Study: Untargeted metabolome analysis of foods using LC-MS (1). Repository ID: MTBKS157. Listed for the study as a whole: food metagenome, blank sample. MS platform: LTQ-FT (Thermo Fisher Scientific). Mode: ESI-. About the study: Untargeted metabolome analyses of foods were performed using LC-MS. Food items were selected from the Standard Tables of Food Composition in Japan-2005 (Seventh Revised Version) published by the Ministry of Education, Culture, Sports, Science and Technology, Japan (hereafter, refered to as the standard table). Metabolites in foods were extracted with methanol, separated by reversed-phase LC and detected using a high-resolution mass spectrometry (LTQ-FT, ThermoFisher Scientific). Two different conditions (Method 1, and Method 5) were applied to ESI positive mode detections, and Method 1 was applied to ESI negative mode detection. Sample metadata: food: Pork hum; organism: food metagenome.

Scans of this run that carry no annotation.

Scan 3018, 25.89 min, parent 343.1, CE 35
#Ion m/z,Intensity
178.9,100.00
118.9,21.08
143.1,17.99
307.2,13.39
325.2,12.38
113.0,6.85
225.0,6.79
161.1,6.76
298.8,6.34
162.9,6.09
100.8,5.53
130.9,4.82
308.3,4.62
296.9,4.31
148.9,3.88
254.8,3.44
231.1,3.02
181.2,2.97
283.1,2.85
215.0,2.66
176.6,2.57
227.2,2.38

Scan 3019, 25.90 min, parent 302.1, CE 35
#Ion m/z,Intensity
284.2,100.00
258.2,14.39
267.2,10.11
242.1,3.72

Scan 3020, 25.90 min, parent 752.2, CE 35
#Ion m/z,Intensity
734.4,100.00
670.3,8.07
688.4,6.86
716.4,6.35
722.3,3.50
704.3,3.11
720.8,2.43
742.7,2.19

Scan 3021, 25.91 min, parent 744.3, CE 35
#Ion m/z,Intensity
726.3,100.00
598.3,25.32
708.4,13.78

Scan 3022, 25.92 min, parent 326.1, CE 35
#Ion m/z,Intensity
236.1,100.00
282.1,70.95
278.2,54.20
164.1,17.03
258.1,14.55
307.9,12.38
280.0,6.98
253.9,4.90
287.9,4.68
225.1,4.59
228.1,4.39
266.0,3.56
146.8,2.93
161.2,2.66
241.2,2.49
133.8,2.03
214.1,2.02

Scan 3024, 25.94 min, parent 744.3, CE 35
#Ion m/z,Intensity
726.4,100.00
598.3,23.01
708.4,15.09
597.7,4.46
500.4,3.33
483.6,2.05

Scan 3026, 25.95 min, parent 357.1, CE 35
#Ion m/z,Intensity
146.0,100.00
339.4,16.63
128.0,15.39
269.1,13.53
260.9,11.18
289.1,10.77
279.9,10.05
338.7,9.19
312.7,8.69
158.9,7.86
145.0,7.54
242.2,7.12
313.3,5.69
209.0,4.88
127.3,4.79
129.0,4.72
259.2,4.65
321.4,4.02
268.3,3.68
187.0,3.53
185.0,3.44
310.6,3.42

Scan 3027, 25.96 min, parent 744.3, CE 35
#Ion m/z,Intensity
727.4,100.00
726.4,38.75
599.4,24.91
598.5,18.38
709.5,15.11
708.8,7.97
581.2,4.17
483.4,3.84
736.4,2.15

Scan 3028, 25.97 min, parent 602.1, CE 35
#Ion m/z,Intensity
583.4,100.00
559.2,83.35
376.2,64.11
584.4,42.75
451.1,37.01
472.0,25.02
490.2,24.11
430.2,17.94
323.1,15.01
566.6,12.20
565.8,10.79
533.6,10.72
485.2,10.12
550.5,9.86
486.9,9.81
444.2,8.15
418.2,8.11
357.4,7.95
504.5,7.47
400.2,7.10
557.5,7.07
560.3,6.45

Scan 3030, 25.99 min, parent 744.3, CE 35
#Ion m/z,Intensity
726.4,100.00
598.3,26.20
708.4,12.60
500.4,3.19
580.2,3.07
452.2,2.02

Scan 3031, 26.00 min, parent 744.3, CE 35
#Ion m/z,Intensity
727.4,100.00
726.5,21.77
598.8,21.09
709.4,19.06
599.4,16.25
483.3,7.31
453.2,2.28
728.4,2.13
714.4,2.07

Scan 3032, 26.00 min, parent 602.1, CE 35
#Ion m/z,Intensity
559.2,100.00
376.2,38.45
583.4,36.35
490.2,30.42
472.2,22.69
430.3,20.61
584.4,20.13
225.0,19.48
418.1,16.64
566.3,15.92
557.4,12.45
323.0,10.03
451.7,9.69
560.1,7.88
451.0,7.78
482.0,4.53
402.0,3.80
579.8,3.42
512.4,3.27
567.1,2.73
206.9,2.69
497.2,2.58
